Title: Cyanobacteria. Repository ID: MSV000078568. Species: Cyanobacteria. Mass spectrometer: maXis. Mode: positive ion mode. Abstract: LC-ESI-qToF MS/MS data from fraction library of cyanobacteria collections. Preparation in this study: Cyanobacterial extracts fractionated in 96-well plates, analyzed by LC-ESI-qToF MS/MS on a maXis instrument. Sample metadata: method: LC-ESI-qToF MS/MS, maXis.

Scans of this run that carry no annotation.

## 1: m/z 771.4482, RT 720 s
mz: 108.0810 123.9403 142.9371 158.9645 164.9200 226.9504 255.0344 362.9285 379.1799 430.9106 465.3546 484.4280 499.8991 526.3750 551.3188 566.3776 566.8845 569.0519 637.4032 645.4521 647.4581 666.5773 681.4539 685.3818 698.4948 702.8670 725.3776 727.3779 727.9365 749.5175 767.7178 768.4354 768.5862 768.6363 769.5933 769.6679
Intensity: 51.8 26.5 55.4 52.4 51.2 50.0 28.9 36.1 34.3 100.0 41.6 27.1 27.1 29.5 33.1 27.7 31.3 27.1 58.4 29.5 37.3 28.9 30.1 33.1 30.7 45.8 34.3 34.9 33.1 27.1 38.6 33.1 27.7 27.1 42.8 28.3

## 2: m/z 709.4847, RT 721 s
mz: 142.9400 150.1280 167.0869 172.0337 201.0343 278.1349 310.0708 336.9279 430.8944 443.3178 456.3640 457.3763 478.3597 495.2664 496.2726 527.3261 545.2714 551.3270 552.3246 607.3905 608.4031 633.4670 638.4097 639.4130 643.4352 643.4974 644.4395 645.3528 645.4514 646.4481 663.4549 664.4662 705.7097 706.4245 707.4704 707.5054
Intensity: 55.8 14.3 16.6 15.6 15.0 14.6 15.0 15.0 15.6 14.6 14.6 20.6 17.3 74.4 41.2 15.6 15.3 100.0 33.2 37.5 22.9 17.6 38.2 20.3 38.2 17.6 32.6 15.3 31.9 14.6 96.4 19.6 14.6 16.6 20.3 23.3

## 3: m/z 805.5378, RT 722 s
mz: 107.0703 134.9996 142.9380 158.9650 226.9515 227.9546 241.0167 244.0919 255.2320 256.9102 263.1389 264.2635 265.9628 302.1555 303.1711 313.2185 362.9237 389.0229 391.3225 480.2755 498.9045 508.3315 531.3171 621.4385 659.4293 688.5439 727.4207 739.3567 740.3730 741.3741 759.8185 802.6976 802.8926 803.0166 803.4814 803.5734
Intensity: 27.0 27.0 38.8 51.8 59.4 28.2 78.2 25.9 30.0 27.0 34.7 26.5 30.0 47.1 25.9 29.4 43.5 30.0 25.9 43.5 33.5 100.0 27.0 25.9 60.0 26.5 32.9 27.7 55.9 31.2 28.8 39.4 27.0 26.5 41.2 61.2

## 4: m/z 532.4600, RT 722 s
mz: 105.0699 158.9691 185.1101 185.7849 205.1608 222.1273 243.9449 259.9270 289.1241 296.3492 310.3126 316.8071 376.2010 394.3754 414.9505 419.3768 426.4140 428.4228 429.2230 451.4585 451.7926 453.7913 465.2226 505.2876 507.7061 527.9493 529.3122 529.5289 529.8192 530.3231 530.4722 530.5391
Intensity: 43.6 48.2 33.7 33.7 34.5 35.5 50.9 41.8 36.4 38.2 35.5 41.8 38.2 42.7 37.3 39.1 43.6 78.2 40.9 37.3 34.5 53.7 34.5 53.7 33.7 37.3 64.6 35.5 86.4 60.0 100.0 36.4

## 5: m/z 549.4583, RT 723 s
mz: 121.0597 130.1628 142.9398 150.1251 156.0797 166.0879 170.0896 195.1249 226.2574 243.9429 254.2834 291.1310 376.2399 379.9625 388.3327 411.4477 441.2925 466.4397 481.2636 482.2641 503.2438 518.3578 520.5757 535.4509 546.2882 546.4150 546.5059 547.2812 547.3152 547.3542 547.3972 547.4261 547.5858
Intensity: 33.6 36.4 51.7 30.1 30.1 32.9 32.2 32.2 33.6 37.8 55.9 33.6 32.9 29.4 41.3 30.1 29.4 40.5 100.0 44.7 76.9 36.4 30.1 36.4 32.9 35.7 66.4 44.1 50.3 40.5 54.5 41.3 46.8

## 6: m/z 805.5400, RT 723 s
mz: 107.0745 142.9378 161.0183 215.0516 226.9559 255.0313 257.1019 295.1140 302.1708 309.1361 355.2113 416.2166 430.9189 481.2794 498.3159 508.3244 525.2949 537.4052 550.4843 576.5072 586.4744 600.8732 621.4044 637.4083 643.4590 659.4298 669.4721 739.3529 741.3676 801.5531 801.6744 801.9744 802.5691 803.0681 803.5120 803.6114
Intensity: 45.5 69.4 38.0 38.0 65.3 53.8 43.8 37.2 38.0 38.9 44.7 37.2 38.0 65.3 38.9 80.2 38.0 36.4 39.7 39.7 42.2 36.4 37.2 47.9 38.9 100.0 38.9 55.4 58.7 50.4 52.1 41.3 57.1 38.0 47.9 61.2

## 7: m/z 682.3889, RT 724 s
mz: 130.1582 226.9591 247.2519 291.2329 305.1358 312.3003 317.2439 345.1751 353.3721 355.0725 401.2744 429.2358 451.3447 481.3943 549.4757 550.3489 550.4937 551.3239 559.5287 607.4005 617.3923 618.4432 626.3506 626.8594 627.4913 638.4916 639.4780 642.4412 643.4374 644.4518 645.4482 659.2799 663.4580 664.4697 679.4543 680.6050
Intensity: 21.4 21.9 22.3 24.3 22.3 21.9 21.9 22.8 24.8 22.8 24.3 21.4 22.3 21.4 21.4 22.8 22.8 24.3 40.8 30.6 21.9 21.9 59.7 28.6 23.3 27.7 22.3 34.5 55.8 39.3 100.0 21.9 32.0 32.5 23.8 28.1

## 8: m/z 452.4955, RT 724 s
mz: 130.1628 136.9673 164.0880 175.0193 214.2551 226.9488 242.2848 245.1062 247.9151 257.3023 276.1666 282.0278 293.1746 302.1390 315.1581 315.2005 317.9127 351.1153 354.3034 367.1004 371.1647 381.2933 382.3159 389.1911 389.2461 392.3500 405.2216 413.2684 418.4027 419.2539 422.1970 449.0846 450.1902 450.2908 450.7450 450.9083
Intensity: 65.8 45.5 79.7 44.3 49.4 46.8 55.7 44.3 55.7 62.0 55.7 57.0 100.0 44.3 84.8 64.5 64.5 46.8 48.1 58.2 62.0 58.2 62.0 53.1 48.1 55.7 44.3 50.6 48.1 49.4 62.0 60.8 60.8 59.5 53.1 55.7

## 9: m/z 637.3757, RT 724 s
mz: 164.1160 169.9698 175.1115 181.1591 205.1550 215.0511 226.9532 231.2168 255.2348 277.1464 283.2635 294.9389 303.1945 311.2955 331.2362 338.3133 362.9279 369.2158 378.1808 379.1877 380.1937 395.1815 430.9105 431.9327 443.4219 455.3223 498.8981 503.8207 557.4859 558.5187 569.3135 590.3976 633.4595 634.4024 634.5264 635.4110
Intensity: 27.5 34.3 26.4 26.4 32.0 37.1 54.5 25.8 25.8 25.8 42.1 57.3 25.8 30.3 30.3 30.3 62.9 27.5 35.4 100.0 28.6 45.5 97.8 29.2 36.0 27.0 42.7 27.5 54.5 82.5 48.9 38.2 43.3 50.0 26.4 33.1

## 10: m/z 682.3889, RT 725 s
mz: 129.9831 184.9691 226.9535 236.1695 303.1949 320.8611 325.1602 341.2001 354.4232 375.2476 429.1647 447.9041 458.4105 527.2156 551.3349 552.3381 559.5197 608.3882 618.4200 623.3490 626.3713 626.8718 627.4149 637.4085 638.4170 643.4430 644.4327 645.4532 646.4590 656.6698 664.4507 679.4601 680.2806 680.4295 680.5920
Intensity: 28.1 29.3 34.7 40.1 37.7 31.7 30.5 28.1 31.7 30.5 31.7 36.5 29.9 31.1 34.1 29.3 40.7 31.7 29.3 33.5 66.5 33.5 32.3 35.9 28.1 43.7 29.3 100.0 34.7 31.1 36.5 44.3 32.3 32.9 35.3

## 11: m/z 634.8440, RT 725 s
mz: 129.9899 142.9400 150.1277 153.0877 158.9648 173.0739 204.0986 218.1145 226.1401 226.9510 237.1277 294.9355 303.1959 349.1789 362.9219 378.1754 381.0602 395.1807 430.9144 469.9308 490.3152 497.8395 498.9041 506.5715 557.4963 558.5180 559.5053 565.3896 569.3060 592.3091 599.3977 614.4870 631.5271 631.6441 632.2645 632.4351
Intensity: 27.8 41.6 20.1 19.6 84.2 23.9 19.6 21.5 22.5 100.0 21.1 38.7 27.8 21.1 80.4 26.8 24.4 31.1 61.7 22.5 31.6 20.1 21.1 22.0 43.5 45.5 44.5 28.7 34.4 21.5 24.9 24.4 23.9 22.0 21.1 66.5

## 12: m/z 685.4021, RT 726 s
mz: 142.0535 142.9392 164.9274 283.2485 307.1541 311.2889 372.2844 391.1929 437.2074 441.3040 452.5245 538.5199 546.3807 572.0695 581.4800 605.5306 618.3842 618.4195 620.4235 631.4279 640.4360 642.4420 644.4401 645.4531 646.4520 647.4595 649.4951 650.2131 664.4689 681.4329 682.4241 682.7314 682.9277 683.4315 683.5489 683.6422
Intensity: 6.1 10.1 7.8 7.3 6.5 6.9 6.5 7.3 6.2 6.4 8.3 6.9 6.5 6.5 6.2 8.6 10.7 6.5 15.1 6.2 8.3 8.6 7.0 39.9 14.2 18.4 6.1 7.9 6.8 6.5 27.0 7.5 20.8 100.0 11.5 8.1

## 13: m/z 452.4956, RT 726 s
mz: 141.1370 149.0225 155.1925 181.0303 184.8957 185.9502 228.2651 242.2849 246.9537 256.2975 307.2482 316.1582 371.1602 383.3081 385.1337 389.2257 413.2670 414.2764 448.8476 449.2946 450.1851 450.2147 450.3094 450.4131
Intensity: 82.7 84.6 90.4 84.6 90.4 69.2 100.0 57.7 98.1 73.1 78.8 76.9 75.0 92.3 96.1 71.1 63.4 69.2 82.7 76.9 78.8 67.3 63.4 69.2

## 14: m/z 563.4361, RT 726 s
mz: 90.9753 130.1599 132.0786 144.9427 150.1275 158.9639 209.1039 221.9144 226.9515 243.9388 250.2546 259.9133 261.1917 268.3023 281.2785 282.3159 294.9444 319.2264 345.2032 362.9254 411.2683 430.9114 430.9798 456.4619 475.4550 507.2740 515.3217 530.4901 548.4947 549.5094 560.4016 560.5045 561.3276 561.3979 561.4797 561.5315
Intensity: 20.9 20.9 20.4 24.0 40.3 26.0 23.0 23.5 52.0 23.0 22.4 20.9 24.0 20.4 20.9 20.4 30.6 29.6 21.9 49.5 23.5 99.5 21.4 43.9 27.0 27.0 39.3 28.6 24.0 23.0 28.1 32.1 36.7 100.0 59.2 47.5

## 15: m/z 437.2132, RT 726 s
mz: 149.0249 165.0092 184.8930 189.0207 195.0435 216.9195 226.9454 231.1377 283.1681 329.1803 371.1604 374.2678 420.8112 423.3092 434.2882 435.2233 435.2905 435.3730
Intensity: 21.5 23.2 29.8 24.3 24.9 30.4 25.4 21.5 24.3 23.2 38.7 26.5 27.1 22.1 100.0 19.3 23.2 17.1

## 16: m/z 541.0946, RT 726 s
mz: 122.0949 136.1067 143.0300 147.0636 149.0714 150.0477 158.9686 167.0478 173.0788 184.1091 260.0865 265.9604 269.3105 282.0574 282.3148 283.3130 283.8718 291.1332 301.0567 332.9933 336.9305 406.9694 415.3830 417.0412 422.4866 436.4878 437.2532 471.1127 494.5453 495.3374 530.3539 537.3362 538.3431 538.5876 539.3221 539.5928
Intensity: 46.5 44.4 50.5 54.5 46.5 59.6 51.5 44.4 91.9 54.5 48.5 45.5 41.4 48.5 43.4 89.9 44.4 43.4 81.8 43.4 42.4 44.4 43.4 46.5 43.4 49.5 44.4 43.4 44.4 59.6 45.5 42.4 43.4 100.0 59.6 78.8

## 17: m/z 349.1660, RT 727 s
mz: 129.9876 157.1025 163.1104 236.9744 260.9445 265.9646 287.1406 290.2175 347.1752 347.2551
Intensity: 67.9 100.0 76.8 73.2 71.5 58.9 73.2 75.0 66.1 100.0

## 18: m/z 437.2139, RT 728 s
mz: 113.1081 113.1355 122.0973 214.9605 232.8901 232.9751 265.1954 286.3251 296.1875 302.0039 369.1659 371.1603 371.2374 374.2534 375.2859 377.2160 395.3632 420.1893 434.2897 434.3603 434.7563 435.1755 435.2078 435.2896
Intensity: 14.3 23.4 14.3 14.7 13.6 25.3 20.4 15.1 17.0 21.5 14.3 21.5 14.3 13.6 13.2 16.6 21.1 14.0 67.5 19.6 18.1 15.5 14.7 100.0

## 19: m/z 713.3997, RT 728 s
mz: 108.0794 123.1175 142.9389 164.9214 175.9524 197.1449 198.8138 222.9759 226.9517 245.1216 284.9159 300.9721 381.3008 433.3053 451.2264 455.3051 492.5649 553.3377 615.3206 633.4470 634.4614 642.4351 643.4318 644.2701 644.4421 645.4471 646.4515 647.3297 647.4634 648.4616 649.4590 659.4772 710.5723 711.4285 711.5504 711.6188
Intensity: 9.7 9.7 28.8 10.4 10.6 13.7 14.1 9.3 19.3 9.3 11.8 10.8 9.5 10.1 12.0 10.6 10.1 11.6 9.9 17.6 16.8 13.2 11.6 14.5 11.0 100.0 45.3 10.1 53.6 27.5 9.5 11.0 13.2 25.0 22.8 16.8

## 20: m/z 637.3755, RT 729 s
mz: 158.9677 168.9518 202.1725 211.1117 226.9510 283.2664 300.9670 303.1909 310.3082 352.3614 362.9286 377.1693 378.1942 379.1874 382.3193 384.2128 395.1828 424.2148 430.9191 507.3236 515.3652 518.5280 531.3308 540.5154 541.5103 557.4993 558.5140 559.5102 566.3925 566.9028 569.3260 570.3005 600.1463 635.2817 635.4072 635.4523
Intensity: 39.5 21.1 20.2 21.1 59.2 21.5 19.7 26.8 21.1 19.7 21.5 28.1 20.2 47.8 19.3 21.9 31.6 19.3 100.0 21.9 19.3 24.6 22.4 26.8 19.7 28.5 70.6 38.2 32.9 18.9 22.4 28.1 18.9 19.7 21.9 47.8

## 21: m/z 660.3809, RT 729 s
mz: 142.9391 160.9445 196.9926 229.0188 241.0081 255.0209 256.9605 272.0346 311.0904 388.2921 390.3024 445.3048 463.2971 465.2482 561.3610 586.5781 589.3265 595.3781 604.3306 604.8420 605.3468 628.4114 629.4038 629.8989 641.4238 644.4130 649.9089 657.3598 657.5214 658.3593 658.4293 658.5762 658.6184
Intensity: 68.6 23.7 29.6 23.7 100.0 23.1 29.6 23.7 27.2 35.5 23.7 30.2 40.2 29.6 25.5 27.2 24.8 24.3 46.2 83.4 32.0 29.0 27.8 24.3 24.3 23.7 24.8 84.6 24.8 32.5 24.8 46.2 24.3

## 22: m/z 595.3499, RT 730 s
mz: 144.0771 158.9619 163.1107 226.9460 238.1649 254.2819 270.8582 296.3421 330.3412 331.1737 375.2051 388.8461 444.4580 452.4355 454.4527 455.4332 483.4874 492.5524 496.8193 504.4065 509.2782 512.2314 519.4677 525.2918 526.2570 527.2985 529.4425 533.2697 550.5842 564.4335 589.2721 591.5012 591.8546 592.4330 592.5289 593.3827
Intensity: 49.4 63.0 59.2 48.1 66.7 61.7 54.3 51.8 46.9 53.1 54.3 49.4 59.2 48.1 46.9 55.6 50.6 51.8 59.2 46.9 77.8 50.6 59.2 85.1 58.0 51.8 60.5 58.0 60.5 59.2 48.1 49.4 50.6 50.6 100.0 65.4

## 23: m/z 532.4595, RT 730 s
mz: 133.0849 153.0559 172.1198 175.0353 195.1246 226.9526 227.9545 228.9550 231.0870 243.1196 243.9519 282.3123 362.9299 363.1573 367.4250 373.1884 403.0897 425.9102 464.1425 489.8163 491.3827 494.3295 495.8439 529.3101 529.3987 529.4758 529.5560 529.8152 530.2180 530.2839 530.3841 530.4692 530.5096 530.5235 530.8354
Intensity: 37.2 42.1 32.4 33.1 33.1 100.0 27.6 26.9 29.0 45.5 33.1 34.5 26.2 26.9 26.9 29.7 30.4 30.4 27.6 31.0 32.4 40.0 33.1 62.1 55.9 36.6 28.3 58.7 37.9 33.1 68.3 49.7 29.0 41.4 26.2

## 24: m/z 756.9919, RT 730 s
mz: 150.1278 175.0985 234.1891 335.1876 355.1133 375.3174 439.3542 469.9269 496.9523 498.9062 504.9430 510.8406 552.3247 624.8411 644.4327 645.4485 655.6458 669.9141 676.4521 683.9715 694.4150 694.6038 700.6328 712.3649 727.5134 736.6509 742.5013 753.6741 754.3727 754.4578 754.5408 755.4575
Intensity: 100.0 46.1 49.0 45.1 44.1 44.1 50.0 42.1 42.1 41.2 41.2 52.9 42.1 43.1 43.1 42.1 48.0 42.1 41.2 57.8 43.1 49.0 84.3 54.9 44.1 44.1 43.1 91.2 66.7 98.0 46.1 51.0

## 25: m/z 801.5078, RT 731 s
mz: 136.1131 137.1192 158.9644 185.0563 226.9531 228.2736 239.2354 317.1336 328.2475 383.2478 430.9124 437.2263 495.5703 497.3080 498.3143 498.9034 520.5807 545.3093 630.4372 638.4214 643.4471 661.4642 662.4387 663.4614 664.4601 665.4596 759.5237 760.3411 797.6957 798.4307 798.4501 798.5172 798.7463 799.4356 799.4869 799.6792
Intensity: 100.0 23.7 23.7 32.7 46.5 24.2 33.2 26.5 36.0 36.5 63.0 24.2 24.7 81.5 60.7 28.4 27.0 66.4 24.7 24.7 46.9 54.1 30.8 65.9 48.3 32.7 25.1 24.7 31.8 57.4 29.4 33.7 47.9 40.8 47.4 49.8

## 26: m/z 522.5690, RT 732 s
mz: 129.9858 135.0045 141.0125 142.9374 226.9466 232.9821 252.2747 269.3086 270.2860 270.3198 271.1340 275.1036 282.2762 305.9605 317.9706 353.1181 369.1520 378.2966 385.1826 455.2775 455.3131 461.9681 464.3065 480.5306 481.5214 489.3214 492.5536 493.5550 519.4144 519.8182 519.8590 520.3447 520.5833 520.6398 520.8395
Intensity: 40.7 42.5 35.4 91.2 32.8 33.6 44.3 34.5 36.3 40.7 36.3 33.6 44.3 44.3 37.2 34.5 32.8 32.8 31.9 73.5 66.4 41.6 47.8 40.7 38.1 42.5 36.3 41.6 61.1 48.7 51.3 47.8 100.0 34.5 39.0

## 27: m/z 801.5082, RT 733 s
mz: 97.1040 115.0703 136.1140 144.0796 185.0479 186.1269 216.9203 226.9554 385.2463 405.1261 408.3289 465.2667 493.4453 497.3098 497.3741 498.3217 498.8996 498.9421 515.9090 516.2978 518.4842 545.3068 551.2825 566.8192 663.4719 664.4558 719.3441 720.6055 736.6891 738.3320 759.3195 798.5246 798.5874 798.6862 799.4789 799.6831
Intensity: 38.4 31.5 75.3 29.4 39.7 30.1 30.8 75.3 30.8 29.4 32.9 30.1 32.2 100.0 36.3 41.1 32.9 32.2 32.2 33.6 36.3 69.8 31.5 43.8 52.1 56.2 34.3 39.7 37.7 32.2 35.6 43.8 37.0 30.1 67.1 44.5

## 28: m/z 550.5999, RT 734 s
mz: 116.0523 135.1130 173.0794 197.9733 200.1042 203.1731 232.1320 254.2955 257.2676 270.2397 271.1565 278.1316 278.2013 279.1548 282.2857 282.3113 284.0907 296.3457 347.1743 368.7615 386.0924 441.2879 481.2654 482.2488 489.3514 508.5540 536.5009 547.3040 547.4856 548.3320 548.4492 548.5198
Intensity: 34.2 38.6 36.8 41.2 45.6 36.0 57.0 37.7 44.7 37.7 38.6 34.2 35.1 33.3 45.6 66.7 37.7 55.3 57.9 32.4 42.1 41.2 99.1 43.9 34.2 38.6 100.0 45.6 56.1 38.6 36.8 40.4

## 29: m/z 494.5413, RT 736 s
mz: 65.9936 224.0616 226.9504 242.2839 270.3154 289.1740 294.9403 357.1421 357.9080 362.9265 378.8911 397.3875 430.9138 451.2753 452.4937 455.3088 456.3215 477.3969 491.2981 491.3462 491.4431 492.3111 492.4464
Intensity: 4.7 4.5 10.6 10.8 17.2 4.0 5.1 7.8 4.2 5.0 4.2 4.2 9.1 4.9 4.2 10.0 4.7 4.2 5.6 4.2 77.8 4.2 100.0

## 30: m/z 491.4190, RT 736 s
mz: 111.1147 168.0679 193.0974 197.2397 203.0676 228.1342 237.1089 238.1151 242.2857 268.2926 268.9710 286.7998 286.9043 298.8097 313.2105 317.2136 375.1892 427.2244 429.3330 437.2908 441.3284 445.2628 452.1931 455.1448 461.0253 471.7912 473.3270 488.3315 488.4391 488.8371 489.1986 489.2929 489.3380 489.3907 489.4380
Intensity: 54.8 61.6 64.3 61.6 57.5 52.0 74.0 61.6 90.4 76.7 56.2 54.8 56.2 71.2 56.2 56.2 61.6 57.5 75.3 61.6 52.0 58.9 53.4 57.5 63.0 50.7 49.3 60.3 50.7 74.0 54.8 65.7 100.0 53.4 50.7

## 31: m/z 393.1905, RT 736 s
mz: 123.0909 143.1062 149.0177 150.0202 153.0850 188.9770 226.9527 309.0929 323.9049 333.2440 366.2196 390.2472 390.2558 391.1891 391.2456 391.2733
Intensity: 69.0 69.0 82.8 100.0 67.3 82.8 77.6 70.7 72.5 81.1 74.2 63.8 70.7 74.2 86.2 65.5

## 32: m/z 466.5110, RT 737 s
mz: 127.1511 149.0250 150.1324 172.1272 226.9576 228.1552 232.0918 243.9414 265.9622 275.1635 294.1939 302.0560 304.0891 331.1547 341.2069 378.2444 419.3127 432.8120 436.4906 463.3017 463.7812 464.2228 464.3009 464.5232 464.7932
Intensity: 48.9 64.4 62.2 50.0 54.4 44.5 52.2 76.7 82.2 43.3 65.5 41.1 64.4 42.2 44.5 41.1 55.5 50.0 55.5 47.8 100.0 47.8 37.8 38.9 67.8

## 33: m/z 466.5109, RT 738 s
mz: 141.1271 142.1241 147.1137 158.9616 171.0629 174.9288 185.1955 198.0811 210.0913 226.9595 235.1264 242.2778 242.9443 246.9778 265.9627 270.3130 300.9692 315.1458 320.2571 368.2278 391.1819 399.2069 420.0710 427.2490 428.9726 449.2086 450.3819 463.2309 463.2727 463.3015 463.7752 464.2294 464.3027 464.3560 464.5200
Intensity: 41.5 33.0 40.6 37.7 37.7 38.7 34.0 54.7 37.7 33.0 34.9 92.5 40.6 51.0 100.0 36.8 49.1 38.7 47.2 34.0 38.7 37.7 50.0 35.9 47.2 35.9 39.6 44.3 70.8 78.3 48.1 51.0 35.9 36.8 34.0

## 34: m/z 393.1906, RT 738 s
mz: 158.9655 167.0343 172.1108 221.1776 244.1244 250.1372 252.8702 268.9961 297.2315 350.2897 372.2485 377.1909 390.2536 390.2890 391.1504 391.1913 391.2568 391.3120 391.6898
Intensity: 39.1 38.4 27.8 36.8 28.6 32.3 30.1 26.3 34.6 40.6 30.8 31.6 100.0 32.3 27.8 26.3 26.3 28.6 45.1

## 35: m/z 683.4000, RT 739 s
mz: 142.9384 164.9186 165.9175 168.9561 197.9749 226.9568 235.1328 237.1082 260.2303 271.1516 297.2834 298.2868 335.2513 409.2074 409.7673 410.2003 420.2020 447.8983 495.2600 544.8824 552.3076 552.3544 613.3531 614.5089 638.4877 644.4354 645.4467 646.2239 646.4536 647.4653 663.4361 679.4388 681.4343 681.4809 681.5497 681.6367
Intensity: 42.3 25.1 12.9 15.4 11.9 17.5 11.9 12.1 13.5 11.3 20.8 11.3 11.9 11.6 13.2 11.9 13.5 13.2 14.6 15.4 18.3 14.6 13.5 11.9 24.8 17.0 100.0 11.6 51.2 19.9 12.7 17.2 15.1 15.1 25.6 12.9

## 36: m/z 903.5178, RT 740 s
mz: 226.9544 466.2386 494.2718 503.2459 504.2513 509.2171 520.2422 521.2614 522.2578 537.2465 538.2545 539.2579 540.2686 548.2509 565.2451 566.2487 566.8852 575.2639 577.4134 581.2786 582.2745 598.2856 606.2478 607.2557 608.2526 624.2549 625.2647 626.2642 627.2756 647.4658 661.3029 770.8461 799.5463 885.5464 886.5461 887.5546
Intensity: 20.9 13.1 11.5 33.3 19.3 10.1 10.3 24.2 12.7 65.8 100.0 25.3 10.4 21.1 85.0 61.3 11.7 11.7 11.3 24.9 17.2 13.9 32.7 45.1 19.7 20.9 87.6 44.1 18.1 10.3 13.4 10.3 14.3 24.2 12.7 9.9

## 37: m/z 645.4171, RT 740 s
mz: 125.0483 136.1161 142.9389 176.2111 212.0120 226.9526 227.0535 309.1630 362.9330 371.1529 373.1646 377.2660 379.9340 380.1241 385.9390 406.0629 469.2963 494.1161 511.4019 551.4353 559.3848 577.3656 579.2799 591.2785 598.1494 608.4139 611.4119 613.8502 641.4341 641.5601 642.4140 643.3639 643.4325 643.5092 643.5734
Intensity: 5.0 5.9 100.0 8.4 5.6 7.0 5.3 6.2 5.7 5.3 5.3 6.6 6.7 5.2 7.6 6.2 5.2 5.3 5.3 5.0 5.6 5.0 5.2 5.9 5.2 5.2 10.2 6.2 7.8 9.8 10.4 8.7 35.9 7.3 8.3

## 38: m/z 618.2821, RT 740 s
mz: 142.9397 175.1376 299.0231 315.0564 316.0608 317.0542 319.0276 323.0890 333.0684 334.0691 335.0656 336.0689 343.0513 362.9368 456.3288 465.1778 520.8600 521.2238 521.2927 522.2275 523.2212 524.2261 562.2463 577.2875 578.2917 579.2825 580.2913 615.2932 615.3647 615.5309 616.5121
Intensity: 4.3 4.1 11.1 100.0 16.5 26.8 5.1 5.8 67.2 11.1 29.1 5.6 4.0 4.3 4.1 5.8 4.1 43.0 6.7 19.5 35.5 8.8 9.7 65.0 27.1 36.4 10.5 5.0 4.1 5.5 5.1

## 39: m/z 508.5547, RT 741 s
mz: 112.0481 114.1284 122.0708 122.1016 155.0712 171.0662 176.9701 226.9486 243.9639 245.1153 257.3084 265.0786 270.3077 287.1404 295.7321 308.9566 369.8773 406.2234 423.1908 435.3326 437.2472 438.2278 441.2991 442.3178 450.5067 460.2184 464.0987 469.3298 471.1035 492.5514 503.1548 505.2771 505.3355 506.3784 506.5261
Intensity: 48.0 36.0 35.0 70.0 46.0 57.0 38.0 43.0 37.0 50.0 47.0 37.0 44.0 40.0 37.0 38.0 41.0 42.0 40.0 38.0 100.0 36.0 71.1 46.0 41.0 36.0 45.0 49.0 41.0 36.0 38.0 44.0 40.0 36.0 58.0

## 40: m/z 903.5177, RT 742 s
mz: 226.9508 362.9214 465.2279 467.5339 492.2585 498.9005 503.2429 504.2438 521.2489 522.2562 523.2504 537.2497 538.2574 539.2574 540.2566 548.2359 565.2466 566.2519 566.8953 567.2539 575.2655 581.2745 582.2747 583.2886 606.2477 607.2527 608.2518 625.2652 626.2704 634.8818 645.4419 661.3028 770.8597 885.5452 901.5922 901.7000
Intensity: 39.7 13.8 19.0 12.0 11.1 10.9 38.1 12.1 21.7 14.1 10.8 50.3 63.1 38.2 11.2 11.4 89.0 42.9 13.1 9.5 12.7 29.9 12.0 12.7 24.6 29.7 17.3 100.0 30.6 23.8 10.4 16.5 14.9 16.3 11.1 10.2
